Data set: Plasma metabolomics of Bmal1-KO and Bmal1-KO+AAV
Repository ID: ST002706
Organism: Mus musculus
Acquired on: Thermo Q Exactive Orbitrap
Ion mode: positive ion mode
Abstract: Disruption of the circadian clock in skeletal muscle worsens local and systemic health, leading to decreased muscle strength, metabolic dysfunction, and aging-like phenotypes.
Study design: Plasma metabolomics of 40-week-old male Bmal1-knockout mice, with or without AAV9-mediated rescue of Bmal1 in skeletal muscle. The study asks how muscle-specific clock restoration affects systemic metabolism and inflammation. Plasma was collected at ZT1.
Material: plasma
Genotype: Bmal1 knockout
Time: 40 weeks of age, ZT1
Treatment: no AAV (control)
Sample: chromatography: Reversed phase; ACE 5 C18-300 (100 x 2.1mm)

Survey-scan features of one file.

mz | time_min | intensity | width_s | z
81.521 | 11.48 | 3.4e5 | 2 | -
225.111 | 11.48 | 1.8e5 | 3 | 1
102.536 | 11.49 | 3.1e5 | 83 | -
228.195 | 11.50 | 7.9e5 | 14 | -
250.177 | 11.50 | 5.8e5 | 13 | -
167.012 | 11.50 | 5.1e5 | 83 | -
266.151 | 11.50 | 1.2e5 | 12 | -
376.201 | 11.50 | 1.1e5 | 3 | 1
228.232 | 11.50 | 5.8e5 | 3 | 1
252.158 | 11.51 | 1.2e5 | 3 | 1
104.107 | 11.52 | 1.5e5 | 3 | -
536.334 | 11.52 | 1.0e5 | 5 | 1
215.164 | 11.54 | 4.2e5 | 3 | 1
225.196 | 11.55 | 1.6e5 | 3 | 1
81.521 | 11.55 | 4.3e5 | 6 | -
261.145 | 11.55 | 1.4e5 | 2 | -
229.199 | 11.55 | 1.2e5 | 13 | -
239.163 | 11.55 | 3.5e5 | 3 | 1
229.121 | 11.56 | 1.1e5 | 2 | -
885.331 | 11.56 | 1.2e5 | 2 | -
253.179 | 11.56 | 1.3e5 | 327 | -
123.033 | 11.56 | 1.3e5 | 2 | -
220.181 | 11.56 | 1.2e5 | 42 | -
154.034 | 11.57 | 8.1e5 | 4 | -
77.039 | 11.57 | 3.8e5 | 1 | -
145.529 | 11.57 | 1.9e5 | 2 | -
145.064 | 11.57 | 1.7e5 | 3 | -
311.196 | 11.57 | 1.5e5 | 1 | -
223.096 | 11.57 | 1.3e5 | 4 | -
361.613 | 11.57 | 1.2e5 | 3 | -
183.080 | 11.57 | 1.1e5 | 165 | -
233.060 | 11.57 | 1.1e5 | 1 | -
133.520 | 11.57 | 1.1e5 | 1 | -
597.214 | 11.57 | 7.7e5 | 2 | 1
207.055 | 11.57 | 5.4e5 | 3 | -
229.048 | 11.57 | 3.5e5 | 3 | 2
311.105 | 11.57 | 2.5e5 | 2 | -
569.214 | 11.57 | 1.6e5 | 3 | -
152.551 | 11.57 | 1.5e5 | 2 | -
856.328 | 11.57 | 1.5e5 | 2 | -
840.357 | 11.57 | 1.3e5 | 2 | 1
107.049 | 11.57 | 5.3e5 | 3 | 1
862.345 | 11.57 | 3.6e5 | 2 | 1
185.059 | 11.57 | 3.0e5 | 3 | -
834.344 | 11.57 | 2.9e5 | 2 | 1
553.249 | 11.57 | 2.9e5 | 1 | -
333.583 | 11.57 | 2.7e5 | 2 | 2
121.078 | 11.57 | 2.3e5 | 3 | -
591.206 | 11.57 | 2.1e5 | 2 | 1
884.328 | 11.57 | 2.1e5 | 2 | -
181.121 | 11.57 | 2.1e5 | 4 | -
104.062 | 11.57 | 1.5e5 | 3 | -
326.075 | 11.57 | 1.4e5 | 2 | -
204.138 | 11.57 | 1.1e5 | 42 | -
304.094 | 11.58 | 5.2e5 | 2 | -
192.065 | 11.58 | 4.4e5 | 3 | -
91.054 | 11.58 | 4.4e5 | 3 | -
149.023 | 11.58 | 4.2e5 | 5 | -
148.076 | 11.58 | 4.0e5 | 3 | 1
132.038 | 11.58 | 2.0e5 | 2 | -
165.863 | 11.58 | 1.5e5 | 2 | -
531.268 | 11.58 | 1.4e5 | 1 | -
818.368 | 11.58 | 1.2e5 | 2 | -
154.535 | 11.58 | 1.1e5 | 2 | -
190.086 | 11.58 | 9.3e5 | 3 | -
144.563 | 11.58 | 6.1e5 | 4 | -
77.039 | 11.58 | 4.7e5 | 2 | -
253.142 | 11.58 | 2.2e5 | 4 | -
79.054 | 11.58 | 1.9e5 | 2 | -
205.572 | 11.58 | 1.5e5 | 2 | -
137.040 | 11.58 | 1.3e5 | 2 | -
873.357 | 11.58 | 1.2e5 | 1 | 1
151.533 | 11.58 | 1.1e5 | 3 | -
143.547 | 11.58 | 4.6e5 | 4 | -
156.071 | 11.58 | 3.0e5 | 4 | -
349.111 | 11.58 | 2.6e5 | 3 | -
207.112 | 11.58 | 1.8e5 | 3 | -
630.215 | 11.58 | 1.1e5 | 1 | -
289.048 | 11.58 | 1.1e5 | 3 | -
119.073 | 11.58 | 1.0e5 | 2 | -
135.558 | 11.58 | 2.5e5 | 3 | -
170.059 | 11.58 | 2.0e5 | 3 | -
901.349 | 11.58 | 1.6e5 | 2 | 1
169.094 | 11.58 | 1.5e5 | 3 | -
145.562 | 11.58 | 1.2e5 | 1 | -
144.081 | 11.59 | 4.6e5 | 3 | -
592.259 | 11.59 | 3.8e5 | 3 | 1
636.225 | 11.59 | 3.1e5 | 3 | 1
609.290 | 11.59 | 2.4e5 | 2 | -
104.058 | 11.59 | 1.8e5 | 3 | -
74.024 | 11.59 | 1.4e5 | 1 | -
132.081 | 11.59 | 5.8e5 | 3 | 1
203.081 | 11.59 | 3.3e5 | 3 | -
117.057 | 11.59 | 2.4e5 | 2 | -
675.235 | 11.59 | 1.6e5 | 2 | -
143.072 | 11.59 | 1.5e5 | 2 | -
261.159 | 11.59 | 1.1e5 | 2 | -
301.074 | 11.59 | 1.0e5 | 2 | -
187.086 | 11.60 | 7.9e5 | 3 | -
653.254 | 11.60 | 6.7e5 | 2 | 1
271.068 | 11.60 | 4.1e5 | 3 | -
226.560 | 11.60 | 1.6e5 | 2 | -
204.564 | 11.60 | 1.3e5 | 1 | -
157.553 | 11.60 | 1.2e5 | 1 | -
631.271 | 11.60 | 7.8e5 | 2 | 1
304.140 | 11.60 | 1.9e5 | 3 | -
151.544 | 11.60 | 1.4e5 | 3 | -
351.210 | 11.60 | 1.2e5 | 3 | -
248.554 | 11.60 | 1.1e5 | 2 | -
279.093 | 11.60 | 8.9e5 | 3 | 1
147.068 | 11.60 | 2.2e5 | 3 | -
350.206 | 11.61 | 5.6e5 | 3 | -
164.534 | 11.61 | 2.3e5 | 3 | -
163.052 | 11.61 | 1.8e5 | 2 | -
115.075 | 11.61 | 2.5e5 | 101 | -
185.046 | 11.61 | 1.7e5 | 2 | -
99.513 | 11.61 | 1.6e5 | 91 | -
79.018 | 11.61 | 1.5e5 | 4 | -
130.966 | 11.61 | 1.1e5 | 43 | -
115.112 | 11.61 | 1.7e5 | 7 | -
173.539 | 11.61 | 1.1e5 | 2 | -
244.190 | 11.62 | 1.1e5 | 4 | -
227.164 | 11.64 | 3.4e5 | 3 | 1
343.295 | 11.64 | 1.7e5 | 3 | 1
81.521 | 11.65 | 4.0e5 | 3 | -
245.174 | 11.65 | 3.7e5 | 3 | 1
172.169 | 11.65 | 1.7e5 | 3 | 1
199.987 | 11.65 | 1.4e5 | 59 | -
195.138 | 11.66 | 1.6e5 | 7 | -
207.135 | 11.67 | 1.8e5 | 4 | 1
167.143 | 11.67 | 2.6e5 | 4 | 1
185.153 | 11.68 | 5.0e5 | 6 | 1
91.028 | 11.68 | 1.1e5 | 72 | -
81.521 | 11.69 | 3.4e5 | 2 | -
151.075 | 11.69 | 4.0e5 | 4 | 1
81.521 | 11.72 | 3.6e5 | 3 | -
316.247 | 11.72 | 1.7e5 | 3 | 1
237.111 | 11.72 | 1.5e5 | 3 | 1
289.216 | 11.77 | 3.9e5 | 3 | 1
137.132 | 11.78 | 8.3e5 | 3 | 1
560.334 | 11.78 | 2.2e5 | 3 | 1
183.138 | 11.78 | 1.8e5 | 9 | -
209.153 | 11.78 | 1.5e5 | 5 | 1
81.070 | 11.78 | 2.5e5 | 4 | 1
295.225 | 11.78 | 2.0e5 | 4 | 1
81.521 | 11.79 | 3.4e5 | 2 | -
257.174 | 11.79 | 1.3e5 | 3 | 1
95.044 | 11.79 | 1.8e5 | 92 | -
73.065 | 11.80 | 2.5e5 | 3 | -
584.334 | 11.80 | 1.8e5 | 3 | 1
111.020 | 11.80 | 6.7e5 | 24 | -
331.247 | 11.80 | 5.2e5 | 4 | 1
167.012 | 11.80 | 5.0e5 | 83 | 1
289.237 | 11.80 | 4.6e5 | 3 | 1
122.547 | 11.80 | 4.5e5 | 88 | -
145.122 | 11.80 | 4.3e5 | 3 | 1
81.521 | 11.80 | 4.0e5 | 2 | -
102.536 | 11.80 | 3.3e5 | 81 | -
353.229 | 11.80 | 1.7e5 | 4 | 1
313.236 | 11.80 | 1.5e5 | 4 | 1
165.091 | 11.80 | 1.1e5 | 4 | -
255.158 | 11.80 | 2.7e5 | 3 | 1
272.185 | 11.81 | 1.1e5 | 3 | 1
300.198 | 11.81 | 7.9e5 | 3 | 1
213.148 | 11.82 | 1.3e5 | 15 | 1
225.148 | 11.83 | 1.7e5 | 3 | 1
348.201 | 11.84 | 1.6e5 | 3 | 1
540.365 | 11.84 | 1.2e5 | 4 | 1
560.333 | 11.86 | 6.4e5 | 3 | 1
104.107 | 11.87 | 8.0e5 | 3 | 1
81.521 | 11.88 | 3.5e5 | 3 | -
584.333 | 11.88 | 3.4e5 | 3 | 1
81.521 | 11.90 | 3.3e5 | 3 | -
447.309 | 11.90 | 2.3e5 | 3 | 1
305.170 | 11.92 | 1.5e5 | 3 | 1
288.143 | 11.93 | 1.7e5 | 3 | 1
237.148 | 11.94 | 1.1e5 | 4 | 1
81.521 | 11.95 | 3.3e5 | 3 | -
378.239 | 11.95 | 3.0e5 | 3 | 1
304.175 | 11.96 | 5.0e5 | 3 | 1
113.060 | 11.97 | 3.6e5 | 4 | 1
309.130 | 11.97 | 2.4e5 | 3 | 1
287.148 | 11.97 | 1.2e5 | 3 | -
331.226 | 11.97 | 1.1e5 | 3 | 1
81.521 | 11.99 | 3.3e5 | 3 | -
199.169 | 12.00 | 7.6e5 | 4 | 1
327.179 | 12.00 | 1.5e5 | 3 | 1
81.521 | 12.03 | 3.5e5 | 4 | -
214.089 | 12.04 | 3.2e5 | 3 | 1
121.101 | 12.06 | 1.2e5 | 19 | 1
367.331 | 12.09 | 5.4e5 | 4 | 1
389.313 | 12.10 | 1.2e5 | 3 | 1
177.127 | 12.10 | 1.0e5 | 4 | 1
99.531 | 12.11 | 9.6e5 | 90 | -
296.255 | 12.11 | 5.9e5 | 3 | 1
211.132 | 12.12 | 1.2e5 | 4 | 1
229.179 | 12.13 | 2.7e5 | 3 | 1
151.035 | 12.13 | 2.4e5 | 85 | -
241.179 | 12.13 | 2.1e5 | 4 | 1
259.190 | 12.13 | 4.0e5 | 3 | 1
81.521 | 12.14 | 3.3e5 | 3 | -
169.158 | 12.15 | 7.3e5 | 3 | 1
172.169 | 12.16 | 1.4e5 | 3 | 1
155.143 | 12.17 | 1.3e5 | 4 | 1
253.143 | 12.19 | 1.1e5 | 3 | 1
167.106 | 12.19 | 1.2e5 | 89 | -
81.521 | 12.23 | 3.1e5 | 1 | -
526.292 | 12.23 | 1.2e5 | 5 | 1
186.221 | 12.24 | 2.2e5 | 3 | 1
209.190 | 12.24 | 1.6e5 | 6 | 1
290.268 | 12.24 | 5.6e5 | 3 | 1
156.042 | 12.24 | 4.5e5 | 69 | 1
262.143 | 12.25 | 2.6e5 | 3 | 1
181.086 | 12.25 | 2.5e5 | 3 | 1
219.137 | 12.25 | 2.0e5 | 3 | 1
277.179 | 12.26 | 6.5e5 | 3 | 1
167.143 | 12.27 | 2.1e5 | 5 | 1
328.211 | 12.30 | 2.1e5 | 3 | 1
311.184 | 12.31 | 7.5e5 | 3 | 1
333.166 | 12.31 | 1.5e5 | 3 | 1
223.169 | 12.31 | 1.3e5 | 6 | 1
293.208 | 12.31 | 1.2e5 | 3 | -
123.117 | 12.32 | 2.2e5 | 4 | 1
302.214 | 12.33 | 8.1e5 | 3 | 1
81.521 | 12.33 | 3.4e5 | 3 | -
227.200 | 12.33 | 1.8e5 | 3 | 1
209.153 | 12.34 | 2.4e5 | 5 | 1
135.117 | 12.34 | 1.8e5 | 4 | 1
315.252 | 12.39 | 1.3e5 | 3 | 1
297.242 | 12.39 | 1.2e5 | 3 | 1
279.231 | 12.39 | 1.1e5 | 3 | 1
111.519 | 12.40 | 2.7e5 | 91 | -
81.521 | 12.43 | 3.5e5 | 5 | -
337.273 | 12.46 | 4.5e5 | 3 | 1
597.302 | 12.46 | 2.2e5 | 3 | 1
272.258 | 12.47 | 2.8e5 | 3 | 1
94.546 | 12.48 | 1.6e5 | 89 | -
181.158 | 12.49 | 1.4e5 | 5 | 1
250.999 | 12.50 | 1.3e5 | 3 | -
330.128 | 12.50 | 1.1e5 | 4 | 2
621.302 | 12.50 | 7.4e5 | 3 | 1
327.007 | 12.50 | 7.0e5 | 3 | 1
603.292 | 12.50 | 4.4e5 | 3 | 1
643.284 | 12.50 | 2.5e5 | 3 | 1
331.001 | 12.50 | 2.2e5 | 3 | 1
638.329 | 12.50 | 1.2e5 | 3 | 1
129.127 | 12.51 | 3.0e5 | 4 | 1
468.307 | 12.53 | 3.8e5 | 3 | 1
81.521 | 12.53 | 3.0e5 | 1 | -
476.276 | 12.55 | 2.1e5 | 3 | 1
231.231 | 12.55 | 1.4e5 | 3 | 1
177.054 | 12.56 | 8.7e5 | 3 | 1
223.096 | 12.56 | 4.0e5 | 3 | 1
149.023 | 12.56 | 3.8e5 | 5 | 1
245.078 | 12.56 | 2.0e5 | 3 | 1
354.284 | 12.57 | 7.6e5 | 3 | 1
500.276 | 12.59 | 1.7e5 | 3 | 1
191.143 | 12.60 | 1.4e5 | 3 | 1
273.205 | 12.61 | 1.9e5 | 3 | 1
579.292 | 12.61 | 2.0e5 | 3 | 1
597.302 | 12.61 | 1.1e5 | 3 | 1
288.252 | 12.63 | 3.1e5 | 3 | 1
310.234 | 12.63 | 2.3e5 | 3 | 1
603.291 | 12.64 | 8.0e5 | 3 | 1
621.302 | 12.64 | 3.3e5 | 3 | 1
643.284 | 12.64 | 1.6e5 | 3 | 1
526.292 | 12.66 | 1.6e5 | 6 | 1
407.301 | 12.66 | 1.6e5 | 3 | -
421.316 | 12.67 | 7.8e5 | 3 | 1
768.536 | 12.67 | 1.1e5 | 2 | 1
243.195 | 12.67 | 1.9e5 | 3 | 1
211.169 | 12.68 | 1.5e5 | 7 | 1
542.323 | 12.69 | 9.1e5 | 3 | 1
213.184 | 12.69 | 4.3e5 | 4 | 1
81.521 | 12.69 | 2.6e5 | 4 | -
476.276 | 12.69 | 2.5e5 | 3 | 1
564.305 | 12.69 | 1.1e5 | 3 | 1
490.289 | 12.71 | 6.1e5 | 3 | 1
193.122 | 12.71 | 1.4e5 | 4 | 1
209.153 | 12.71 | 2.3e5 | 3 | 1
111.117 | 12.72 | 3.2e5 | 4 | 1
119.090 | 12.72 | 1.9e5 | 90 | -
500.276 | 12.72 | 1.4e5 | 3 | 1
502.292 | 12.72 | 1.1e5 | 5 | 1
182.985 | 12.72 | 1.1e5 | 90 | -
81.521 | 12.74 | 3.1e5 | 5 | -
382.271 | 12.74 | 1.8e5 | 3 | 1
257.114 | 12.74 | 1.7e5 | 5 | 1
546.282 | 12.74 | 3.2e5 | 3 | 1
368.278 | 12.77 | 2.0e5 | 5 | 1
570.281 | 12.77 | 1.1e5 | 3 | 1
256.263 | 12.77 | 2.2e5 | 4 | 1
363.288 | 12.78 | 1.2e5 | 3 | 1
540.305 | 12.79 | 4.8e5 | 3 | 1
516.305 | 12.79 | 2.7e5 | 4 | 1
278.638 | 12.79 | 1.2e5 | 3 | 2
564.305 | 12.80 | 3.0e5 | 3 | 1
81.521 | 12.83 | 3.0e5 | 4 | -
452.276 | 12.83 | 1.7e5 | 3 | 1
195.137 | 12.83 | 1.6e5 | 4 | 1
571.086 | 12.84 | 2.8e5 | 3 | 1
285.094 | 12.84 | 1.0e5 | 3 | 1
512.334 | 12.84 | 7.9e5 | 3 | 1
534.315 | 12.84 | 1.3e5 | 3 | 1
566.322 | 12.85 | 1.4e5 | 3 | 1
195.101 | 12.85 | 1.4e5 | 3 | -
314.195 | 12.85 | 1.3e5 | 3 | 1
223.169 | 12.86 | 1.2e5 | 4 | 1
213.112 | 12.86 | 1.1e5 | 3 | -
241.179 | 12.86 | 1.3e5 | 4 | 1
214.252 | 12.88 | 2.7e5 | 5 | -
125.071 | 12.88 | 1.2e5 | 90 | -
415.210 | 12.89 | 4.1e5 | 3 | 1
437.192 | 12.89 | 2.9e5 | 3 | 1
432.237 | 12.89 | 2.8e5 | 3 | 1
546.282 | 12.89 | 2.2e5 | 3 | 1
453.166 | 12.89 | 2.1e5 | 3 | 1
81.521 | 12.89 | 2.9e5 | 5 | -
344.278 | 12.90 | 1.6e5 | 3 | 1
492.308 | 12.91 | 1.9e5 | 6 | 1
197.153 | 12.91 | 6.0e5 | 4 | 1
213.184 | 12.91 | 4.4e5 | 5 | 1
110.020 | 12.92 | 8.3e5 | 90 | -
503.314 | 12.92 | 1.3e5 | 3 | 1
584.291 | 12.94 | 1.3e5 | 5 | -
266.638 | 12.95 | 4.0e5 | 5 | 2
111.020 | 12.95 | 7.1e5 | 63 | -
566.323 | 12.95 | 2.7e5 | 3 | 1
98.512 | 12.96 | 3.7e5 | 91 | -
230.247 | 12.97 | 8.3e5 | 4 | 1
183.174 | 12.97 | 3.8e5 | 4 | 1
81.521 | 12.98 | 2.3e5 | 4 | -
247.166 | 12.98 | 1.0e5 | 92 | -
227.200 | 12.99 | 3.7e5 | 3 | 1
500.273 | 12.99 | 3.6e5 | 3 | 1
532.279 | 12.99 | 2.6e5 | 7 | 1
258.623 | 12.99 | 2.5e5 | 2 | 2
337.272 | 13.00 | 1.9e5 | 3 | -
321.262 | 13.00 | 1.2e5 | 3 | 1
338.290 | 13.00 | 1.6e5 | 3 | -
244.154 | 13.01 | 1.2e5 | 3 | 1
83.086 | 13.01 | 1.1e5 | 4 | -
227.127 | 13.01 | 9.0e5 | 3 | 1
249.109 | 13.01 | 2.6e5 | 3 | 1
251.163 | 13.01 | 1.3e5 | 3 | 1
544.338 | 13.02 | 1.9e5 | 4 | 1
524.273 | 13.02 | 5.5e5 | 3 | 1
270.623 | 13.02 | 3.8e5 | 3 | 2
482.323 | 13.02 | 3.6e5 | 3 | 1
361.273 | 13.02 | 1.7e5 | 3 | 1
262.634 | 13.02 | 1.3e5 | 3 | 2
282.623 | 13.03 | 3.8e5 | 3 | 2
277.237 | 13.03 | 2.6e5 | 3 | 1
81.521 | 13.03 | 2.4e5 | 4 | -
294.263 | 13.03 | 2.2e5 | 3 | 1
548.273 | 13.04 | 4.1e5 | 3 | 1
84.064 | 13.04 | 2.2e5 | 12 | -
101.071 | 13.04 | 1.8e5 | 89 | -
111.541 | 13.04 | 1.1e5 | 17 | -
274.635 | 13.04 | 1.0e5 | 2 | 2
828.549 | 13.04 | 1.6e5 | 10 | 1
780.550 | 13.04 | 1.1e5 | 8 | 1
111.020 | 13.06 | 6.4e5 | 6 | -
156.042 | 13.07 | 1.6e5 | 3 | -
287.221 | 13.08 | 1.7e5 | 3 | 1
299.257 | 13.08 | 1.6e5 | 3 | 1
166.098 | 13.08 | 1.4e5 | 3 | -
233.210 | 13.09 | 2.6e5 | 2 | 1
209.117 | 13.09 | 1.7e5 | 2 | 1
558.294 | 13.09 | 2.9e5 | 2 | 1
185.153 | 13.09 | 7.5e5 | 5 | 1
167.143 | 13.10 | 3.5e5 | 4 | -
241.106 | 13.10 | 1.1e5 | 2 | -
539.310 | 13.11 | 3.3e5 | 2 | 2
283.657 | 13.11 | 2.6e5 | 4 | -
288.633 | 13.11 | 1.8e5 | 4 | -
524.348 | 13.11 | 1.4e5 | 3 | -
287.129 | 13.11 | 1.4e5 | 2 | -
531.321 | 13.11 | 1.3e5 | 2 | 2
271.657 | 13.12 | 6.8e5 | 4 | 2
287.632 | 13.12 | 4.6e5 | 4 | 2
292.148 | 13.12 | 2.6e5 | 4 | -
520.662 | 13.12 | 2.3e5 | 2 | -
551.311 | 13.12 | 1.9e5 | 2 | 2
289.132 | 13.12 | 1.4e5 | 4 | -
280.148 | 13.12 | 6.6e5 | 4 | -
184.063 | 13.12 | 3.2e5 | 4 | -
502.329 | 13.12 | 2.4e5 | 2 | -
299.632 | 13.12 | 1.8e5 | 4 | -
84.064 | 13.13 | 2.3e5 | 1 | -
291.646 | 13.13 | 7.9e5 | 4 | -
125.000 | 13.13 | 2.7e5 | 4 | -
81.521 | 13.13 | 2.0e5 | 3 | -
284.159 | 13.13 | 1.4e5 | 4 | 2
303.646 | 13.14 | 3.9e5 | 4 | 2
295.657 | 13.14 | 1.5e5 | 2 | 2
997.623 | 13.14 | 2.0e5 | 3 | -
998.627 | 13.15 | 1.2e5 | 2 | -
81.521 | 13.15 | 2.4e5 | 4 | -
282.622 | 13.16 | 1.7e5 | 2 | 2
